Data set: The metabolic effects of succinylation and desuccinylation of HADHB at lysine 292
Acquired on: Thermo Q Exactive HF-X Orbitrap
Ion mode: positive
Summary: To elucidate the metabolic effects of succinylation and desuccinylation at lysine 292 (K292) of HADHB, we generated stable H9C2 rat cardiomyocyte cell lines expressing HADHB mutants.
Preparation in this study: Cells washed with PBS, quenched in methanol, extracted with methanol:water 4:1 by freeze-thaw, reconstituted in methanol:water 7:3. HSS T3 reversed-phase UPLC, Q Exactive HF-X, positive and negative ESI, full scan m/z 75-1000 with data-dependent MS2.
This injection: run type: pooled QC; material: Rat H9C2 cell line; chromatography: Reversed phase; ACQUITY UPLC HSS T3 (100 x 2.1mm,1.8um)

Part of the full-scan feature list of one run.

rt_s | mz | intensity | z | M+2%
561 | 155.9678 | 7.6e5 | - | -
561 | 155.0704 | 7.5e5 | - | -
562 | 110.0319 | 1.1e6 | - | -
562 | 149.0307 | 8.3e5 | - | -
562 | 132.5365 | 9.0e5 | - | -
562 | 181.1626 | 7.4e5 | - | -
564 | 307.0825 | 8.1e5 | - | -
564 | 98.9807 | 7.5e5 | - | -
565 | 100.0115 | 8.8e5 | - | -
565 | 131.0533 | 7.4e5 | - | -
566 | 163.0471 | 7.7e5 | - | -
567 | 172.1696 | 7.3e5 | - | -
568 | 271.2263 | 8.1e5 | - | -
568 | 104.0306 | 7.4e5 | - | -
569 | 84.0812 | 9.6e6 | - | -
569 | 84.0449 | 6.7e6 | - | -
569 | 163.1242 | 8.6e5 | - | -
569 | 155.9678 | 7.4e5 | - | -
570 | 204.0865 | 7.9e5 | - | -
571 | 140.5227 | 7.9e5 | - | -
573 | 84.0448 | 6.1e6 | - | -
573 | 75.0576 | 7.6e5 | - | -
574 | 110.0292 | 8.4e5 | - | -
575 | 96.0449 | 1.1e6 | - | -
577 | 97.5342 | 9.0e5 | - | -
578 | 80.0500 | 8.5e6 | - | -
579 | 84.0449 | 6.0e6 | - | -
580 | 82.0229 | 8.7e5 | - | -
580 | 132.5366 | 7.6e5 | - | -
585 | 80.0500 | 8.8e6 | - | -
585 | 84.0450 | 6.4e6 | - | -
586 | 209.0086 | 9.5e5 | - | -
586 | 98.9762 | 7.3e5 | - | -
586 | 133.0650 | 7.7e5 | - | -
590 | 239.1626 | 8.4e5 | - | -
592 | 138.4800 | 9.2e5 | - | -
593 | 80.0500 | 8.6e6 | - | -
593 | 172.9879 | 8.8e5 | - | -
595 | 115.0503 | 7.6e5 | - | -
